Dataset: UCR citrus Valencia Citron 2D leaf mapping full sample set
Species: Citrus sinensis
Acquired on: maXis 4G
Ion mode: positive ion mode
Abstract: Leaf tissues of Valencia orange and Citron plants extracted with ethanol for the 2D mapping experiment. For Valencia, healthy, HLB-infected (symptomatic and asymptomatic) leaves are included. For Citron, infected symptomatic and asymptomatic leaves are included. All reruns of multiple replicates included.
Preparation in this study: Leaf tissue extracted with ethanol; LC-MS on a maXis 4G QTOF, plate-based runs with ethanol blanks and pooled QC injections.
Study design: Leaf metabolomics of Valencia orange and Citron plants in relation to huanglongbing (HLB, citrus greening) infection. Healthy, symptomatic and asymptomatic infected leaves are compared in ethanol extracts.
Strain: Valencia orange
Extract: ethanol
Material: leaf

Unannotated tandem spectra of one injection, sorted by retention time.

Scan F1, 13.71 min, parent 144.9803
121.9645|999
144.9808|348
131.9602|200
123.9624|71
133.9597|23
103.9540|22
122.9724|15

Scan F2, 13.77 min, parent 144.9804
121.9647|999
144.9814|307
131.9601|155
123.9617|34
132.9641|17
103.0471|11
133.9592|11

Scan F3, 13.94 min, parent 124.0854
124.0854|999
83.0591|14

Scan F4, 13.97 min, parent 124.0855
124.0854|999
83.0585|21
107.0571|8
119.0427|5

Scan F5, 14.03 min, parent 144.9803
121.9642|999
144.9804|430
131.9595|198
123.9631|58
122.9656|17
133.9553|12

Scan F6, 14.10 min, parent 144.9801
121.9645|999
144.9800|260
131.9603|200
123.9617|79
133.9588|37
122.9670|22

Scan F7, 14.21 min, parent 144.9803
121.9642|999
144.9806|411
131.9597|342
123.9616|92
133.9568|35
122.9662|27

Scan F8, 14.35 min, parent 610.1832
610.1832|999
355.0688|978
356.0723|490
299.0607|420
239.0962|399
221.0793|224
357.0680|222
415.0407|196
285.0062|194
400.9798|180
371.0973|173
149.0484|167
301.0527|152
418.9994|152
489.0583|150
491.0803|131
300.0631|129
402.9647|125
281.0503|118
578.1254|108
266.9965|106
167.0522|97

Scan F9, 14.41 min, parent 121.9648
121.9645|999
103.9473|11

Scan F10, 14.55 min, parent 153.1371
153.1365|999
123.9615|66

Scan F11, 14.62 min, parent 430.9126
226.9493|999
158.9684|223
228.9563|108
247.0393|84
227.9545|73
297.8578|73
282.9731|63
344.9721|63
205.0402|56
307.8627|52
263.0092|45
240.0748|42

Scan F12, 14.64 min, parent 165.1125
165.1098|999
148.0841|261
135.9651|138
122.0556|127
125.0887|116
136.1069|101
124.0843|93
125.0159|86
150.0646|45

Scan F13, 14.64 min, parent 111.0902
97.0086|999
88.0033|782
106.0145|386
98.0063|303
89.0029|179
107.0118|176
101.0085|124
111.0893|116
78.9967|101
109.0186|76
79.9986|56
100.0113|41
91.0078|28
93.0365|22
100.9492|18

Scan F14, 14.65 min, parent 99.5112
97.0085|999
88.0028|732
98.0064|578
89.0014|378
78.9962|150
93.0000|61
93.9969|61
86.9345|49
94.9433|47
84.9915|45

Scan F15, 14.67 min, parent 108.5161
98.0121|999
97.0089|606
86.9996|275
83.9952|212
88.0021|200
104.9974|200
106.0211|194
75.9453|169
107.0098|150
98.9348|125

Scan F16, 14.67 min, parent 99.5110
97.0086|999
88.0036|710
98.0051|408
78.9993|167
89.0011|149
74.9358|83
87.0055|46
76.9314|38
79.9939|34
97.0539|34
88.1111|31
83.9937|29
89.9466|27
92.9991|26
92.9478|25
82.9288|23
75.9437|18

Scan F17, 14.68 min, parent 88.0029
82.9998|999
78.9976|699
74.9383|566

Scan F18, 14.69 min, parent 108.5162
87.0038|999
96.0086|754
98.0116|667
99.9465|232
106.0090|168
97.9743|154
98.9358|145
85.0516|127
86.0520|123
86.0061|114
94.0089|114
97.0268|114
82.9257|86
80.9279|82
97.8846|68
97.9460|50

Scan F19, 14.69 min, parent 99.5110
97.0088|999
88.0034|440
98.0064|343
88.9990|138
87.0036|118
78.9979|85
83.9952|68
93.0001|54
81.9645|37
79.9961|33
87.9541|31
90.0009|24
88.0339|23
90.9466|23
89.9498|18
75.9448|17

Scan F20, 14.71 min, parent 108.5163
87.0030|999
96.0077|415
77.9997|174
98.0138|94
95.0112|81
86.0042|68
99.9466|55
100.9459|53
106.0153|50
90.9809|47
77.0000|44
90.9443|40
106.0324|40
101.0135|39
105.0106|39
104.0135|38
85.0069|37
89.0084|33
80.9305|32
96.1037|32
99.0137|25
78.0350|14

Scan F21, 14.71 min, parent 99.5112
97.0080|999
87.0015|456
88.0038|331
78.9986|181
89.0022|162
98.0026|148
96.0102|123
83.9951|111
89.9598|76
88.0231|70
77.9982|51
84.9963|49
92.9429|37
90.9367|25

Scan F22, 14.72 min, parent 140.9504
140.9498|999
113.9604|124
90.9444|110
98.9752|93
130.9659|79
116.9827|70
134.9921|64
119.9543|56
97.9665|50
112.9528|48
118.9652|47
89.9380|45
131.9512|45
108.9558|42
127.0377|41
107.9344|35
118.9885|35
117.1399|34
111.9493|32
100.9424|31
125.9718|30
107.9474|28

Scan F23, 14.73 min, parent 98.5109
87.0031|999
96.0076|765
97.0067|225
88.0045|146
86.0057|117
77.9974|110
88.0231|53
89.9592|42
86.9577|31
89.0019|30
78.9956|25
90.9502|22
82.9952|16

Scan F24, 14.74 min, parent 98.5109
87.0026|999
96.0078|776
97.0084|330
88.0023|118
77.9975|108
90.9449|75
86.0036|39
95.0114|25
76.9999|23
78.9988|22
79.0172|21
85.0220|21
89.0068|19
89.9587|18
74.9386|15

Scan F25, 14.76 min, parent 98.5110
87.0034|999
96.0090|533
97.0092|180
95.0100|87
77.9970|26
80.0060|26
92.9494|25
78.9981|23
82.9965|19
86.9576|19
88.0207|18
87.9982|17
89.9403|17
89.9598|17

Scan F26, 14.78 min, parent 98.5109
87.0022|999
96.0076|812
88.0232|167
97.0084|136
77.9964|135
90.9455|58
88.0018|55
89.0001|45
95.0107|35
96.9640|32
86.0125|31

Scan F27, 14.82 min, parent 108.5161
87.0018|999
96.0094|601
86.0049|232
88.0219|196
106.0323|144
98.0133|139
77.9980|137
91.8898|103
105.0111|98
86.0264|79
93.0053|79
99.9631|69
97.0284|67
99.0089|65
90.9503|60
95.0058|57
99.8534|31

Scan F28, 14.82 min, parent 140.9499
140.9504|999
113.9602|173
96.9645|109
99.9480|83
118.0336|83
129.9574|73
108.9516|70
116.9840|68
90.9484|61
98.9738|61
136.9539|61
118.9422|56
132.9572|53
135.9391|49
82.0241|46
131.9820|46
88.9497|44
134.9911|44
127.9346|41
131.9499|34

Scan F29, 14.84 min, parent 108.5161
87.0030|999
96.0079|322
86.0054|197
77.9983|165
106.0317|144
97.0265|127
98.0156|84
99.9461|84
97.9911|76
95.0097|72
105.0100|44
79.0167|39
77.0005|34
100.9431|34
80.9258|33
90.9856|32
98.9470|28
78.9966|27
82.9984|27
88.9522|16

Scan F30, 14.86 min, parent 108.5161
87.0026|999
96.0068|372
86.0048|182
77.9980|120
82.9951|103
98.0132|95
105.0127|88
99.9462|66
88.9500|59
88.0233|58
97.9865|46
96.9991|44
106.0325|36
106.8923|36
77.9836|31
97.0301|31
90.0058|30
87.0348|29
95.0129|24
99.9172|22

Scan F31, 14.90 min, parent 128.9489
128.9493|999
105.0145|165
113.9620|133
87.0400|101
97.9898|81
118.9392|75
88.9493|68
117.0188|65
120.0241|65
106.9750|52
111.0536|42

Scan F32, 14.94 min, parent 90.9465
87.0037|999
88.0030|817
88.0203|249
78.9981|226
89.0015|203
77.9982|136

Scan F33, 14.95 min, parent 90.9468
87.0047|999
90.9466|237
77.9942|201
88.9497|110

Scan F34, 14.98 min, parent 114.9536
90.9463|999
100.9400|209
91.9456|103
89.9485|77
99.9479|72
108.9505|66
92.9483|60
102.9393|43
104.9478|34

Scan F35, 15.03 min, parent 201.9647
118.9398|999
146.9629|279
136.9499|266
98.9718|257
159.9655|252
159.9420|234
177.9520|220
145.9370|194
180.9731|180
120.9613|175
128.9510|135
102.9486|130
130.0056|130
154.9697|126
135.9629|122
128.9810|117
116.9344|95
135.0000|95
195.9684|95
150.9610|85
176.9701|85
113.9502|81
